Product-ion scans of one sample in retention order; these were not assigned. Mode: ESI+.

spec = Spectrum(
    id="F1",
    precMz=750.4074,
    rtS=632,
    mz=[135.001, 200.913, 202.983, 216.922, 226.945, 244.972, 268.947, 270.972, 271.987, 362.860, 709.379, 710.196, 710.382, 711.284, 711.389, 712.385, 713.378, 748.557],
    rel=[0.07, 0.05, 0.06, 0.11, 0.30, 0.05, 0.05, 0.12, 0.07, 0.06, 1.00, 0.06, 0.35, 0.05, 0.55, 0.17, 0.06, 0.06]
)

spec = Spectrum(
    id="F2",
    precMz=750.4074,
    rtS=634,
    mz=[135.002, 158.959, 216.922, 226.919, 226.951, 270.971, 616.540, 693.339, 709.382, 710.385, 711.212, 711.377, 712.376, 713.391],
    rel=[0.12, 0.05, 0.03, 0.03, 0.11, 0.03, 0.04, 0.06, 1.00, 0.41, 0.05, 0.46, 0.21, 0.04]
)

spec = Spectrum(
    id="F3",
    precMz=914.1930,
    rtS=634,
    mz=[158.958, 216.919, 218.923, 223.065, 226.947, 240.949, 270.977, 299.056, 301.021, 301.053, 336.931, 355.079, 356.078, 357.063, 362.926, 371.099, 504.893, 914.196],
    rel=[0.04, 0.04, 0.03, 0.03, 0.23, 0.03, 0.03, 0.05, 0.05, 0.03, 0.05, 0.06, 0.06, 0.04, 0.03, 0.04, 0.03, 1.00]
)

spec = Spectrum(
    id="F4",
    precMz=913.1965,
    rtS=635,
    mz=[223.063, 226.957, 286.008, 298.080, 299.064, 300.061, 355.067, 356.050, 356.080, 357.067, 358.060, 359.024, 360.020, 361.017, 373.080, 430.083, 431.091, 913.197],
    rel=[0.04, 0.04, 0.02, 0.02, 0.05, 0.04, 0.05, 0.02, 0.02, 0.03, 0.02, 0.03, 0.03, 0.02, 0.02, 0.02, 0.02, 1.00]
)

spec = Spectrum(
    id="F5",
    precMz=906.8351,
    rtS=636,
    mz=[158.966, 223.065, 226.951, 285.004, 294.940, 297.084, 299.064, 300.060, 355.067, 356.067, 359.026, 362.924, 371.095, 429.084, 430.078, 430.917, 836.661, 837.672],
    rel=[0.10, 0.26, 1.00, 0.14, 0.17, 0.12, 0.32, 0.11, 0.53, 0.34, 0.29, 0.47, 0.27, 0.14, 0.10, 0.32, 0.21, 0.10]
)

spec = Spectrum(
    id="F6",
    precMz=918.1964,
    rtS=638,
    mz=[158.965, 200.953, 226.953, 306.891, 362.920, 430.919, 847.228, 913.104, 913.214, 913.966, 914.041, 914.195, 915.008, 915.194, 915.944, 916.130, 916.195, 918.194],
    rel=[0.03, 0.03, 0.25, 0.04, 0.05, 0.04, 0.04, 0.03, 0.04, 0.04, 0.05, 0.51, 0.12, 1.00, 0.05, 0.23, 0.78, 0.17]
)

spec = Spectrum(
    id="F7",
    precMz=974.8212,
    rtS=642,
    mz=[132.987, 158.964, 226.951, 270.969, 294.940, 296.943, 362.930, 363.920, 430.905, 472.901, 498.868, 498.916, 566.851, 634.837, 836.655, 837.670, 838.633, 973.159],
    rel=[0.06, 0.15, 1.00, 0.05, 0.25, 0.04, 0.38, 0.07, 0.34, 0.06, 0.07, 0.08, 0.04, 0.04, 0.09, 0.07, 0.04, 0.05]
)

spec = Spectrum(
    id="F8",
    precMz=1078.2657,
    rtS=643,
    mz=[135.004, 158.970, 226.948, 270.977, 297.079, 355.064, 356.068, 357.055, 357.081, 359.017, 362.921, 372.097, 430.914, 446.122, 447.907, 498.901, 806.805, 1078.274],
    rel=[0.05, 0.05, 0.26, 0.04, 0.05, 0.04, 0.12, 0.06, 0.05, 0.07, 0.11, 0.04, 0.07, 0.04, 0.05, 0.07, 0.04, 1.00]
)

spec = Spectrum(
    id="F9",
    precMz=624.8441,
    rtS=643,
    mz=[158.962, 197.020, 200.950, 216.902, 216.924, 226.951, 245.923, 331.958, 373.973, 393.959, 415.981, 476.001, 540.013, 540.999, 557.994, 621.886, 622.025, 623.041],
    rel=[0.11, 0.04, 0.04, 0.06, 0.11, 0.21, 0.04, 0.04, 0.05, 0.04, 0.04, 0.05, 0.12, 0.05, 0.04, 0.04, 1.00, 0.19]
)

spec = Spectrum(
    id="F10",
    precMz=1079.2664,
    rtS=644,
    mz=[216.921, 226.942, 227.942, 243.952, 336.934, 355.067, 359.031, 362.924, 363.011, 373.075, 375.085, 412.954, 430.912, 498.899, 1076.925, 1077.075, 1077.263, 1079.273],
    rel=[0.04, 0.17, 0.04, 0.07, 0.04, 0.04, 0.04, 0.12, 0.04, 0.04, 0.06, 0.04, 0.07, 0.04, 0.05, 0.05, 1.00, 0.83]
)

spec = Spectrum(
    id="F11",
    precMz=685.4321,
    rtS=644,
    mz=[158.963, 167.054, 216.921, 221.099, 226.955, 240.087, 305.012, 341.024, 359.012, 415.007, 430.096, 474.999, 619.466, 619.518, 620.531, 683.166, 683.436, 685.436],
    rel=[0.08, 0.10, 0.08, 0.06, 0.24, 0.07, 0.06, 0.10, 0.09, 0.07, 0.09, 0.05, 0.07, 0.15, 0.07, 0.05, 0.06, 1.00]
)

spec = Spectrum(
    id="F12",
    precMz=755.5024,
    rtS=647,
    mz=[135.012, 158.963, 162.050, 226.952, 301.222, 418.997, 502.262, 619.363, 619.530, 620.401, 620.446, 620.526, 621.516, 622.544, 711.325, 711.405],
    rel=[0.03, 0.08, 0.06, 0.06, 0.03, 0.03, 0.03, 0.07, 1.00, 0.06, 0.12, 0.42, 0.11, 0.04, 0.04, 0.03]
)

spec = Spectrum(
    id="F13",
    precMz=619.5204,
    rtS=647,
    mz=[135.005, 158.960, 204.975, 269.926, 280.994, 282.990, 290.929, 324.983, 348.948, 415.965, 455.979, 475.999, 478.000, 539.996, 558.022, 558.154, 616.555, 619.521],
    rel=[0.19, 0.14, 0.15, 0.11, 0.13, 0.11, 0.10, 0.09, 0.09, 0.12, 0.34, 0.09, 0.23, 0.51, 0.21, 0.10, 0.20, 1.00]
)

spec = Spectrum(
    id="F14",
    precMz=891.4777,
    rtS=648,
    mz=[158.963, 226.950, 294.935, 619.534],
    rel=[0.43, 1.00, 0.04, 0.05]
)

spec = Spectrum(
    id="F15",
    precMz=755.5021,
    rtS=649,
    mz=[158.965, 226.951, 619.349, 619.528, 620.532, 621.528],
    rel=[0.18, 0.05, 0.06, 1.00, 0.40, 0.08]
)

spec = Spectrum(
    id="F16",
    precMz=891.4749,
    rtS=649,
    mz=[158.964, 226.950, 227.950, 294.939],
    rel=[0.34, 1.00, 0.04, 0.03]
)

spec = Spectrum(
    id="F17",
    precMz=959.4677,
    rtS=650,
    mz=[158.965, 226.881, 226.951, 227.955, 294.937, 619.436, 619.520],
    rel=[0.33, 0.04, 1.00, 0.05, 0.20, 0.03, 0.04]
)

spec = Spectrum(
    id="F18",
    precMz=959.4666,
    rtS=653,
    mz=[158.962, 200.957, 226.891, 226.953, 294.943, 362.913, 379.349, 419.043, 957.193],
    rel=[0.42, 0.04, 0.05, 1.00, 0.15, 0.06, 0.03, 0.03, 0.05]
)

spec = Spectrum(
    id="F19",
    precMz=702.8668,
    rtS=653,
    mz=[157.000, 158.965, 162.045, 226.952, 227.961, 294.931, 362.927],
    rel=[0.04, 0.29, 0.04, 1.00, 0.06, 0.07, 0.10]
)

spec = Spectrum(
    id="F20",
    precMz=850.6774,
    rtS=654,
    mz=[226.961, 848.227, 850.678],
    rel=[0.06, 0.05, 1.00]
)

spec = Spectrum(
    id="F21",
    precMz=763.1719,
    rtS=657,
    mz=[149.045, 167.053, 225.044, 226.945, 239.091, 240.094, 299.060, 300.058, 301.055, 302.056, 356.065, 357.059, 359.029, 360.024, 361.024, 417.039, 430.084, 763.176],
    rel=[0.02, 0.05, 0.05, 0.02, 0.03, 0.02, 0.09, 0.06, 0.04, 0.02, 0.02, 0.02, 0.04, 0.03, 0.04, 0.03, 0.02, 1.00]
)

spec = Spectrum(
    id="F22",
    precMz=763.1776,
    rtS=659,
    mz=[167.054, 225.043, 226.036, 239.096, 241.090, 299.059, 300.060, 301.059, 355.070, 357.071, 359.027, 360.031, 361.024, 415.031, 416.036, 417.029, 431.083, 763.176],
    rel=[0.03, 0.03, 0.01, 0.03, 0.01, 0.08, 0.04, 0.04, 0.02, 0.02, 0.04, 0.03, 0.04, 0.01, 0.01, 0.02, 0.02, 1.00]
)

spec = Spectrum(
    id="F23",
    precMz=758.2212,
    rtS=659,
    mz=[167.055, 225.041, 239.094, 281.051, 285.009, 299.059, 300.058, 301.059, 344.976, 355.068, 356.070, 359.025, 360.027, 361.026, 415.034, 416.035, 429.085, 503.101],
    rel=[0.53, 0.31, 0.52, 0.12, 0.12, 1.00, 0.21, 0.13, 0.12, 0.24, 0.12, 0.57, 0.24, 0.13, 0.25, 0.09, 0.13, 0.11]
)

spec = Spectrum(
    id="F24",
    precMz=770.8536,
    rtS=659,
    mz=[158.963, 226.951, 227.942, 294.933, 362.930, 430.908, 728.473, 767.038, 767.173, 768.065, 768.175, 769.112, 769.174],
    rel=[0.14, 1.00, 0.04, 0.06, 0.15, 0.05, 0.04, 0.05, 0.54, 0.04, 0.50, 0.13, 0.19]
)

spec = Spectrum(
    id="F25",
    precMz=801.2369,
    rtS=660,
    mz=[149.045, 167.054, 225.044, 226.954, 239.094, 281.054, 299.061, 300.061, 301.060, 344.974, 355.071, 356.074, 359.029, 360.028, 361.032, 415.030, 416.031, 503.103],
    rel=[0.09, 0.42, 0.21, 0.21, 0.38, 0.14, 1.00, 0.28, 0.15, 0.14, 0.16, 0.09, 0.45, 0.17, 0.10, 0.20, 0.09, 0.08]
)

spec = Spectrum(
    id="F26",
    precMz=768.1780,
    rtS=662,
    mz=[158.967, 226.916, 226.952, 362.923, 764.181, 765.025, 765.176, 766.178, 768.177],
    rel=[0.03, 0.03, 0.34, 0.06, 0.40, 0.04, 1.00, 0.81, 0.15]
)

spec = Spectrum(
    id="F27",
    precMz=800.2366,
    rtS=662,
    mz=[149.044, 158.963, 167.053, 225.042, 226.041, 226.949, 239.098, 240.099, 281.050, 299.061, 300.055, 301.053, 344.976, 355.074, 359.030, 360.033, 415.036, 429.099],
    rel=[0.12, 0.15, 0.41, 0.25, 0.15, 0.48, 0.62, 0.13, 0.16, 1.00, 0.25, 0.15, 0.20, 0.23, 0.64, 0.19, 0.24, 0.14]
)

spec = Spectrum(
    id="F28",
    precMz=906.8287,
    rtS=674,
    mz=[158.967, 226.951, 294.892, 294.934, 327.084, 349.051, 362.922, 363.912, 430.851, 430.910, 432.925, 498.898, 566.877, 705.016, 835.634, 835.679, 905.227],
    rel=[0.05, 1.00, 0.04, 0.18, 0.03, 0.03, 0.28, 0.05, 0.03, 0.21, 0.06, 0.11, 0.05, 0.03, 0.03, 0.03, 0.07]
)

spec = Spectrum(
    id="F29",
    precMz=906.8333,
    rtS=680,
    mz=[158.968, 226.880, 226.952, 227.950, 270.991, 294.910, 294.942, 296.019, 300.991, 362.848, 362.927, 396.852, 430.869, 430.911, 498.867, 498.901, 566.812, 905.237],
    rel=[0.12, 0.04, 1.00, 0.06, 0.03, 0.07, 0.17, 0.03, 0.03, 0.03, 0.47, 0.03, 0.09, 0.21, 0.04, 0.11, 0.03, 0.05]
)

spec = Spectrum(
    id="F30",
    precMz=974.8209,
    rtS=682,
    mz=[158.969, 226.949, 230.041, 292.964, 294.930, 360.962, 362.924, 430.916, 431.918, 498.897, 523.987, 536.926, 566.905, 634.831, 635.088],
    rel=[0.22, 1.00, 0.05, 0.09, 0.09, 0.05, 0.33, 0.46, 0.05, 0.11, 0.05, 0.05, 0.13, 0.05, 0.06]
)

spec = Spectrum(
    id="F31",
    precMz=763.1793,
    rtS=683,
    mz=[158.964, 167.057, 216.927, 225.036, 226.950, 239.091, 270.986, 299.023, 299.058, 300.048, 301.056, 357.046, 359.030, 362.935, 415.035, 417.040, 431.043, 763.177],
    rel=[0.15, 0.12, 0.15, 0.09, 0.51, 0.13, 0.11, 0.15, 0.26, 0.23, 0.13, 0.11, 0.18, 0.09, 0.10, 0.09, 0.13, 1.00]
)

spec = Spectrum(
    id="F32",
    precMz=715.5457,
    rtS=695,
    mz=[158.960, 226.932, 226.956, 312.096, 329.239, 430.891, 644.593, 645.594, 647.402, 647.559, 648.405, 648.481, 648.552, 649.548, 649.623],
    rel=[0.10, 0.07, 0.14, 0.05, 0.07, 0.05, 0.21, 0.27, 0.06, 1.00, 0.05, 0.09, 0.45, 0.12, 0.05]
)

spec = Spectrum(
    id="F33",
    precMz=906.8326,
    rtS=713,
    mz=[95.089, 158.962, 226.900, 226.952, 227.953, 265.967, 294.907, 294.942, 355.055, 362.924, 363.925, 366.973, 387.001, 430.914, 498.912, 566.894, 568.973, 633.072],
    rel=[0.03, 0.14, 0.05, 1.00, 0.04, 0.04, 0.05, 0.23, 0.03, 0.29, 0.04, 0.04, 0.04, 0.25, 0.05, 0.03, 0.04, 0.04]
)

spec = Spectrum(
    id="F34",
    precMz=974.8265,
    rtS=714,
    mz=[200.950, 226.951, 227.958, 228.963, 272.984, 294.945, 298.017, 362.931, 430.808, 430.910, 432.884, 498.838, 498.905, 566.884, 770.859, 840.160],
    rel=[0.05, 1.00, 0.08, 0.05, 0.04, 0.19, 0.06, 0.47, 0.05, 0.46, 0.05, 0.06, 0.12, 0.05, 0.06, 0.05]
)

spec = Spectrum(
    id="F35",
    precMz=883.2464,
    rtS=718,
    mz=[135.001, 158.963, 200.952, 226.952, 227.940, 255.974, 269.990, 270.006, 270.926, 270.973, 271.976, 336.923, 338.956, 340.039, 341.064, 343.030, 343.209, 474.929],
    rel=[0.37, 0.25, 0.35, 0.76, 0.09, 0.08, 0.13, 0.20, 0.11, 1.00, 0.13, 0.18, 0.15, 0.07, 0.07, 0.08, 0.13, 0.09]
)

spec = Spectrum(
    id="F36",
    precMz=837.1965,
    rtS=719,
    mz=[158.963, 167.054, 225.043, 226.951, 239.093, 240.092, 299.059, 300.060, 301.057, 355.070, 356.068, 357.068, 358.071, 359.026, 362.927, 417.029, 430.914, 837.198],
    rel=[0.02, 0.04, 0.02, 0.14, 0.05, 0.02, 0.05, 0.03, 0.04, 0.06, 0.05, 0.05, 0.02, 0.02, 0.03, 0.02, 0.02, 1.00]
)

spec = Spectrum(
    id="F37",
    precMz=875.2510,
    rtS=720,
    mz=[167.054, 225.044, 226.951, 239.092, 240.095, 281.051, 285.007, 299.059, 300.056, 344.970, 355.070, 356.070, 357.070, 359.025, 360.023, 373.067, 415.038, 429.090],
    rel=[0.36, 0.26, 0.21, 0.64, 0.16, 0.11, 0.09, 0.77, 0.17, 0.10, 1.00, 0.42, 0.21, 0.26, 0.12, 0.13, 0.27, 0.13]
)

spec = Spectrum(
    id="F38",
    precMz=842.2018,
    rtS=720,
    mz=[226.952, 362.926, 430.915, 838.048, 838.200, 838.956, 839.197, 840.197, 842.197],
    rel=[0.23, 0.06, 0.04, 0.04, 0.51, 0.03, 1.00, 0.86, 0.18]
)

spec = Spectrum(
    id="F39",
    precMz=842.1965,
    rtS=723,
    mz=[158.960, 226.951, 294.940, 362.921, 430.914, 838.023, 838.194, 839.032, 839.195, 840.195, 842.192],
    rel=[0.03, 0.45, 0.07, 0.06, 0.04, 0.04, 0.62, 0.07, 1.00, 0.88, 0.27]
)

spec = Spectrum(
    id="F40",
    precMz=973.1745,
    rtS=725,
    mz=[226.898, 226.952, 294.897, 294.940, 298.008, 362.924, 363.929, 430.909, 431.881, 431.922, 498.904, 566.895, 634.813, 702.868, 837.195, 838.193, 839.188, 840.184],
    rel=[0.05, 1.00, 0.07, 0.11, 0.05, 0.46, 0.05, 0.34, 0.04, 0.06, 0.15, 0.06, 0.05, 0.04, 0.41, 0.32, 0.26, 0.13]
)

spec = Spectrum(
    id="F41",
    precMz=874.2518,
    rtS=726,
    mz=[158.955, 167.053, 225.041, 226.950, 239.092, 240.087, 294.935, 299.061, 300.062, 301.060, 355.069, 356.070, 357.060, 359.034, 362.919, 373.075, 415.033, 429.087],
    rel=[0.20, 0.58, 0.26, 0.99, 0.62, 0.15, 0.15, 0.76, 0.24, 0.23, 1.00, 0.38, 0.33, 0.35, 0.24, 0.16, 0.28, 0.19]
)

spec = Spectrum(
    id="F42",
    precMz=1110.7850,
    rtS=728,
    mz=[158.964, 200.957, 216.919, 226.900, 226.949, 243.941, 294.933, 362.928, 430.852, 430.909, 431.871, 464.881, 498.890, 565.887, 566.865, 567.888, 634.883, 1046.265],
    rel=[0.23, 0.08, 0.11, 0.10, 1.00, 0.07, 0.13, 0.48, 0.09, 0.73, 0.07, 0.07, 0.31, 0.06, 0.14, 0.07, 0.13, 0.08]
)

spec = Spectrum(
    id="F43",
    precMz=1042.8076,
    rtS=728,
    mz=[135.005, 158.948, 158.967, 226.953, 294.936, 362.924, 396.891, 412.874, 430.859, 430.911, 447.892, 498.886, 498.914, 566.893, 837.202, 838.146, 838.183, 838.235],
    rel=[0.09, 0.08, 0.18, 1.00, 0.13, 0.50, 0.06, 0.05, 0.10, 0.38, 0.06, 0.11, 0.13, 0.14, 0.06, 0.05, 0.06, 0.07]
)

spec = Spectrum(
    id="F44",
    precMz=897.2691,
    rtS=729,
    mz=[158.965, 200.952, 216.922, 217.938, 218.924, 226.880, 226.953, 243.942, 284.980, 294.941, 336.923, 352.901, 353.906, 362.924, 420.892, 421.914, 422.908, 488.873],
    rel=[0.29, 0.22, 0.30, 0.06, 0.15, 0.06, 1.00, 0.12, 0.06, 0.10, 0.15, 0.16, 0.06, 0.12, 0.07, 0.08, 0.10, 0.12]
)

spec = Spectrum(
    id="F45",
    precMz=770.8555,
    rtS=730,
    mz=[158.965, 184.070, 200.956, 216.920, 226.951, 227.955, 243.938, 294.934, 362.923, 430.912],
    rel=[0.23, 0.03, 0.05, 0.04, 1.00, 0.05, 0.04, 0.11, 0.10, 0.06]
)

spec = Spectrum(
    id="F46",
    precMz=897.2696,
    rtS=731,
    mz=[158.960, 200.953, 216.921, 218.925, 226.952, 284.906, 294.935, 336.931, 352.855, 352.895, 362.916, 379.918, 420.895, 421.899, 422.895, 498.908, 544.283, 560.269],
    rel=[0.31, 0.25, 0.22, 0.11, 1.00, 0.12, 0.14, 0.14, 0.06, 0.19, 0.14, 0.09, 0.12, 0.08, 0.07, 0.07, 0.08, 0.06]
)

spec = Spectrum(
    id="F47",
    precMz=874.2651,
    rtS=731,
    mz=[158.961, 168.038, 200.952, 216.927, 218.921, 226.954, 227.959, 239.097, 243.939, 270.966, 294.943, 355.062, 362.877, 362.931, 378.918, 430.916, 498.843, 498.887],
    rel=[0.36, 0.08, 0.15, 0.14, 0.07, 1.00, 0.08, 0.08, 0.15, 0.07, 0.13, 0.09, 0.07, 0.14, 0.09, 0.13, 0.06, 0.08]
)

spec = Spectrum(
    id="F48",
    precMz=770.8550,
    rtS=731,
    mz=[158.964, 226.950, 227.949, 294.937, 362.924, 430.916],
    rel=[0.17, 1.00, 0.04, 0.10, 0.20, 0.08]
)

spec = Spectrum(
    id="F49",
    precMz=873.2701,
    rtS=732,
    mz=[158.964, 200.950, 226.951, 227.960, 243.950, 270.971, 289.909, 294.938, 336.933, 362.930, 404.907, 430.913, 498.872, 498.911, 566.880, 634.867, 702.868, 806.487],
    rel=[0.46, 0.20, 1.00, 0.09, 0.06, 0.05, 0.07, 0.08, 0.07, 0.37, 0.06, 0.32, 0.06, 0.11, 0.10, 0.07, 0.08, 0.07]
)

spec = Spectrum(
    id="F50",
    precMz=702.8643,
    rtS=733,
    mz=[158.964, 226.951, 227.954, 294.934, 362.924, 430.917],
    rel=[0.23, 1.00, 0.03, 0.06, 0.11, 0.04]
)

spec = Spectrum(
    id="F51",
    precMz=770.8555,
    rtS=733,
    mz=[158.964, 226.951, 227.955, 294.937, 362.925, 430.914],
    rel=[0.18, 1.00, 0.04, 0.07, 0.18, 0.12]
)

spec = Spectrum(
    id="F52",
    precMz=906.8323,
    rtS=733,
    mz=[158.964, 226.952, 227.955, 294.940, 362.926, 430.914, 431.919, 498.900, 566.893, 634.884, 837.197, 839.196],
    rel=[0.10, 1.00, 0.05, 0.10, 0.43, 0.35, 0.04, 0.11, 0.07, 0.03, 0.04, 0.03]
)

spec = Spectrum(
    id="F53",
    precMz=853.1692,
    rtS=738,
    mz=[146.983, 158.969, 216.922, 226.954, 306.895, 308.888, 310.929, 336.909, 336.936, 362.915, 378.920, 388.100, 442.864, 446.899, 723.468, 723.549, 853.169],
    rel=[0.14, 0.23, 0.05, 0.43, 0.06, 0.05, 0.31, 0.05, 0.06, 0.05, 0.07, 0.05, 0.05, 0.11, 0.06, 0.05, 1.00]
)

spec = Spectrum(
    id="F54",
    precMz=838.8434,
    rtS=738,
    mz=[146.977, 158.963, 167.052, 208.003, 226.950, 294.930, 299.065, 357.067, 362.924, 430.909, 498.885, 652.609, 653.578, 654.611, 655.589, 778.598, 836.648, 837.195],
    rel=[0.07, 0.09, 0.06, 0.05, 1.00, 0.07, 0.05, 0.08, 0.29, 0.15, 0.05, 0.06, 0.05, 0.07, 0.05, 0.09, 0.05, 0.61]
)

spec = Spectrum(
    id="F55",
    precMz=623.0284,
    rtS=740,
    mz=[245.935, 289.944, 290.923, 331.950, 351.957, 393.969, 411.991, 413.971, 415.969, 455.987, 457.993, 475.983, 477.990, 478.970, 540.008, 541.008, 558.010, 623.035],
    rel=[0.07, 0.07, 0.07, 0.09, 0.08, 0.22, 0.06, 0.11, 0.13, 0.21, 0.07, 0.18, 0.44, 0.07, 1.00, 0.12, 0.32, 0.72]
)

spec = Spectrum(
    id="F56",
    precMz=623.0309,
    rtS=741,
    mz=[269.942, 309.955, 331.946, 351.959, 353.959, 393.970, 395.961, 413.976, 415.972, 455.983, 475.997, 477.933, 477.992, 540.008, 541.016, 557.956, 558.015, 623.037],
    rel=[0.08, 0.08, 0.16, 0.09, 0.09, 0.27, 0.07, 0.22, 0.11, 0.24, 0.43, 0.09, 0.45, 0.97, 0.15, 0.07, 0.44, 1.00]
)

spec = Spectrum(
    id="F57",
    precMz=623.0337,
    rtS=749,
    mz=[269.939, 289.943, 290.927, 311.940, 331.952, 351.959, 393.970, 413.978, 415.972, 455.989, 457.979, 475.991, 477.987, 478.992, 540.007, 541.006, 558.017, 623.030],
    rel=[0.07, 0.10, 0.06, 0.06, 0.12, 0.10, 0.27, 0.16, 0.18, 0.17, 0.06, 0.23, 0.42, 0.07, 1.00, 0.11, 0.31, 0.88]
)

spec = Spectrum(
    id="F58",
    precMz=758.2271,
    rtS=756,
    mz=[149.046, 167.016, 167.056, 225.045, 239.092, 240.091, 281.051, 299.061, 300.063, 301.038, 355.067, 359.024, 360.024, 415.042, 416.038, 429.085, 503.108, 622.020],
    rel=[0.13, 0.09, 0.38, 0.18, 0.44, 0.14, 0.11, 1.00, 0.34, 0.09, 0.27, 0.44, 0.19, 0.21, 0.16, 0.21, 0.14, 0.13]
)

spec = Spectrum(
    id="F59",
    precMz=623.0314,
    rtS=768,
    mz=[125.991, 287.946, 289.942, 290.929, 331.952, 351.958, 393.967, 413.976, 415.967, 455.987, 457.980, 475.994, 477.990, 478.986, 540.006, 541.011, 558.016, 623.033],
    rel=[0.06, 0.06, 0.06, 0.06, 0.11, 0.09, 0.21, 0.14, 0.14, 0.21, 0.06, 0.23, 0.36, 0.06, 1.00, 0.14, 0.34, 0.92]
)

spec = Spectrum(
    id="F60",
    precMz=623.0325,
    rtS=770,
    mz=[287.949, 289.943, 290.926, 331.954, 351.959, 353.950, 373.967, 393.970, 413.978, 415.970, 455.987, 457.978, 475.994, 477.991, 540.005, 541.011, 558.015, 623.032],
    rel=[0.06, 0.05, 0.05, 0.11, 0.07, 0.05, 0.05, 0.23, 0.15, 0.14, 0.21, 0.05, 0.23, 0.44, 1.00, 0.12, 0.34, 0.98]
)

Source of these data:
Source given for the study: animalia
Mass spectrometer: maXis
Preparation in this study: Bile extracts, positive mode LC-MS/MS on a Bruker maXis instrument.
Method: positive mode LC-MS/MS, maXis
Material: bile
Title: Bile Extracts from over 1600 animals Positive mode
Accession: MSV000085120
